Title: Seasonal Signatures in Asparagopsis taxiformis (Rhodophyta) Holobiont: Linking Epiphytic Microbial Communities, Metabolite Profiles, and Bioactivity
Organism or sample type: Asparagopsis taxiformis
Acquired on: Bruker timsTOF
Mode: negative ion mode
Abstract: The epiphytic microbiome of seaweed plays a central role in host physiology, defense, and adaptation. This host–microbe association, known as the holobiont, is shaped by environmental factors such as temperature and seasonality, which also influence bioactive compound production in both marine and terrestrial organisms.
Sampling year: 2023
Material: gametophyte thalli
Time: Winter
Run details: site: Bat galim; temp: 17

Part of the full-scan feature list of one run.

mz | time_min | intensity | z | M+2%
383.317 | 10.12 | 1.5e3 | - | -
221.155 | 10.15 | 2.9e3 | - | -
478.358 | 10.15 | 2.1e3 | - | -
935.594 | 10.18 | 3.0e3 | 1 | -
683.392 | 10.18 | 2.2e3 | - | -
326.271 | 10.18 | 2.0e3 | - | -
406.289 | 10.18 | 1.8e3 | - | -
925.567 | 10.18 | 1.6e3 | - | -
583.882 | 10.21 | 1.5e3 | - | -
685.407 | 10.24 | 1.9e3 | - | -
456.272 | 10.24 | 1.9e3 | - | -
704.572 | 10.24 | 1.8e3 | - | -
199.171 | 10.24 | 1.5e3 | - | -
765.530 | 10.24 | 1.3e3 | - | -
452.295 | 10.28 | 3.0e3 | - | -
423.421 | 10.28 | 1.9e3 | - | -
789.574 | 10.31 | 2.9e3 | 1 | -
392.313 | 10.31 | 2.3e3 | - | -
748.403 | 10.31 | 2.3e3 | - | -
129.056 | 10.31 | 1.5e3 | - | -
343.268 | 10.31 | 1.4e3 | - | -
562.485 | 10.34 | 2.7e3 | - | -
491.375 | 10.34 | 2.1e3 | - | -
476.340 | 10.37 | 2.5e3 | - | -
130.944 | 10.40 | 1.3e3 | - | -
478.356 | 10.42 | 3.1e3 | - | -
665.490 | 10.42 | 1.6e3 | - | -
366.346 | 10.42 | 1.4e3 | - | -
655.397 | 10.45 | 2.4e3 | - | -
223.029 | 10.45 | 2.2e3 | - | -
497.328 | 10.45 | 2.1e3 | - | -
165.041 | 10.45 | 1.6e3 | - | -
605.478 | 10.45 | 1.3e3 | - | -
725.456 | 10.45 | 1.2e3 | - | -
809.541 | 10.48 | 2.1e3 | - | -
765.478 | 10.48 | 1.9e3 | - | -
779.496 | 10.48 | 1.9e3 | - | -
795.528 | 10.48 | 1.7e3 | - | -
601.461 | 10.48 | 1.3e3 | - | -
367.358 | 10.51 | 2.9e3 | - | -
